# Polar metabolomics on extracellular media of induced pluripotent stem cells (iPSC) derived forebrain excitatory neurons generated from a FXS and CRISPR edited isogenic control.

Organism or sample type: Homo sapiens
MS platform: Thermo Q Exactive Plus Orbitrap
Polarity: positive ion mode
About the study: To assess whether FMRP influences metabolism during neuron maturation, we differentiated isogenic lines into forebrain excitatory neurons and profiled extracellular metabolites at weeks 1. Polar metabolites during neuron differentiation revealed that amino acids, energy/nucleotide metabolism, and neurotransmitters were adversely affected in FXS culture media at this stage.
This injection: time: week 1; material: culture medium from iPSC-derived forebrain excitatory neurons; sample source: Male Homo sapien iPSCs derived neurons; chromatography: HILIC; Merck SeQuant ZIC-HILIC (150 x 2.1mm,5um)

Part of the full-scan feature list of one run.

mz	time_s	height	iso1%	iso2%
234.077	414	5.2e6	8	-
116.059	414	2.2e6	-	-
250.051	414	2.2e6	10	11
116.083	414	2.1e6	-	-
116.085	414	1.3e6	-	-
140.068	414	1.3e6	-	-
116.061	414	9.3e5	-	-
156.042	414	8.1e5	-	-
198.089	414	6.1e5	-	-
116.094	414	5.4e5	-	-
182.081	415	7.9e6	10	-
136.076	415	3.2e6	8	-
165.055	415	2.4e6	-	-
119.049	415	8.0e5	-	-
262.077	415	7.6e5	-	-
70.066	417	5.0e7	-	-
240.095	417	7.9e6	9	-
123.044	417	1.1e6	-	-
147.044	417	7.1e5	-	-
256.069	417	5.4e5	-	-
218.113	418	6.8e6	9	-
201.087	420	5.8e5	-	-
117.068	421	1.4e6	-	-
122.081	421	1.2e6	-	-
283.132	423	7.1e5	-	-
168.069	425	1.5e6	-	-
95.061	425	6.6e5	-	-
122.081	427	2.9e6	-	-
224.128	428	2.4e6	15	-
104.071	428	9.9e5	-	-
162.104	428	5.7e5	-	-
74.097	430	4.5e6	-	-
131.118	430	1.6e6	-	-
194.118	430	1.2e6	-	-
90.092	430	9.9e5	-	-
113.108	430	6.9e5	-	-
95.061	431	5.6e5	-	-
162.112	433	1.1e8	8	1
128.954	433	6.1e5	-	-
123.041	434	7.5e5	16	-
139.018	434	5.5e5	-	-
88.076	440	2.9e6	-	-
166.053	440	6.0e5	-	-
136.062	443	1.5e6	-	-
70.066	446	1.0e6	-	-
115.087	446	5.7e5	-	-
95.061	449	1.0e6	6	-
168.077	450	1.3e7	8	1
297.111	450	6.8e5	10	-
380.166	451	6.4e5	15	-
294.118	453	1.3e7	11	2
276.108	453	7.7e5	12	-
174.076	457	1.4e6	7	-
282.118	460	1.4e7	11	2
74.097	460	4.5e6	-	-
264.108	460	1.0e6	15	-
90.092	460	8.9e5	-	-
128.071	460	8.5e5	7	-
381.129	460	6.0e5	19	-
239.139	460	5.4e5	-	-
162.076	460	5.4e5	-	-
189.123	460	5.3e5	-	-
205.068	462	1.8e6	6	-
252.108	462	1.7e6	10	-
113.108	462	6.2e5	-	-
74.061	463	3.0e6	-	-
146.081	463	5.0e5	-	-
274.090	464	6.6e5	-	-
104.071	466	9.8e5	-	-
102.055	467	1.0e7	-	-
304.100	467	4.8e6	10	2
84.045	469	5.5e5	-	-
74.061	470	2.4e7	-	-
72.081	470	1.4e6	-	-
90.092	470	9.1e5	-	-
119.090	470	8.9e5	10	-
168.069	473	1.2e6	7	-
125.071	473	5.8e5	-	-
261.088	473	4.8e5	13	-
120.066	475	1.1e8	5	1
212.095	475	3.2e7	8	4
102.055	475	2.9e7	4	-
74.061	475	2.9e7	4	-
194.085	475	1.1e6	-	-
84.045	475	9.7e5	-	-
164.029	475	9.3e5	6	-
140.068	475	9.1e5	6	-
203.053	475	9.1e5	11	-
130.159	475	9.0e5	-	-
146.081	475	7.6e5	-	-
70.066	475	7.2e5	-	-
97.076	475	5.7e5	-	-
86.097	476	1.8e6	-	-
297.111	476	1.1e6	11	3
106.087	476	9.1e5	5	-
132.077	477	1.1e6	-	-
90.055	477	7.5e5	-	-
120.071	477	5.9e5	-	-
236.073	479	6.0e5	10	-
234.077	480	1.2e7	-	-
292.102	480	7.4e5	14	-
90.055	482	5.0e6	-	-
132.066	483	3.4e7	0	1
86.061	483	3.9e6	5	-
133.069	483	1.9e6	13	-
250.051	483	1.8e6	-	-
258.110	483	1.4e6	11	-
114.055	483	7.6e5	10	-
111.075	483	7.3e5	-	-
318.129	485	1.1e6	14	-
280.092	485	7.5e5	11	-
90.055	486	7.2e6	4	-
111.056	486	1.2e6	-	-
235.080	486	9.0e5	-	-
178.059	490	6.4e6	7	-
309.129	490	1.2e6	15	-
93.045	490	6.2e5	-	-
111.075	492	8.9e5	8	-
104.107	492	8.7e5	9	-
104.071	492	6.3e5	-	-
126.055	492	5.3e5	-	-
88.076	493	3.2e6	-	-
132.102	493	2.5e6	-	-
72.081	493	1.4e6	-	-
159.149	493	1.3e6	-	-
90.092	493	8.6e5	-	-
74.097	495	4.8e6	-	-
112.087	496	6.5e5	-	-
152.032	496	5.4e5	-	-
169.058	498	4.4e6	5	-
130.050	499	6.3e7	6	1
147.076	499	5.9e7	0	1
84.045	499	1.4e7	5	-
148.080	499	3.5e6	12	-
131.118	499	2.0e6	8	-
171.076	499	1.7e6	10	-
95.061	499	1.1e6	-	-
151.048	499	8.6e5	8	-
191.040	499	8.6e5	6	-
116.071	500	3.8e6	-	-
111.056	500	2.3e6	-	-
101.071	500	1.3e6	7	-
113.108	500	7.4e5	-	-
112.087	500	7.4e5	-	-
84.045	502	1.3e7	-	-
133.061	505	8.9e5	-	-
74.097	506	5.0e6	-	-
268.103	506	8.7e5	14	-
365.105	508	2.5e6	14	4
129.066	508	6.7e5	9	-
576.193	509	9.4e5	23	-
129.066	513	7.7e5	-	-
74.097	515	5.0e6	-	-
83.061	515	1.2e6	-	-
112.087	515	6.2e5	-	-
111.056	516	2.3e6	-	-
72.081	516	1.1e6	-	-
104.071	516	8.0e5	5	-
113.108	516	6.9e5	-	-
130.159	519	8.6e5	-	-
150.014	522	7.8e5	-	-
88.040	522	7.4e5	-	-
156.077	524	6.3e7	7	-
110.072	524	2.0e7	5	-
106.050	524	4.9e6	4	-
83.061	524	1.8e6	-	-
95.061	524	1.3e6	5	-
162.097	524	7.5e5	-	-
157.074	524	7.2e5	9	-
93.045	524	6.8e5	8	-
445.165	524	5.8e5	21	10
86.097	525	1.3e6	-	-
72.081	525	9.9e5	-	-
156.070	527	5.2e5	-	-
113.108	529	7.3e5	-	-
88.076	535	3.0e6	-	-
119.090	538	5.9e5	-	-
184.073	540	1.3e6	7	-
123.040	541	9.8e5	-	-
86.097	543	1.3e6	-	-
74.097	544	5.5e6	-	-
116.071	544	2.8e6	-	-
72.081	544	9.8e5	-	-
90.092	544	7.5e5	-	-
111.056	545	1.5e6	-	-
123.041	545	9.8e5	13	-
113.108	545	7.5e5	-	-
296.097	548	4.8e5	14	-
113.108	559	7.8e5	-	-
90.092	560	7.9e5	-	-
139.123	560	5.4e5	-	-
86.097	561	1.3e6	-	-
72.081	561	9.5e5	-	-
130.159	566	8.1e5	-	-
113.108	566	8.0e5	-	-
241.031	567	6.1e5	6	13
214.082	572	1.3e6	8	-
130.159	572	8.9e5	-	-
95.061	572	7.7e5	-	-
139.123	572	5.1e5	-	-
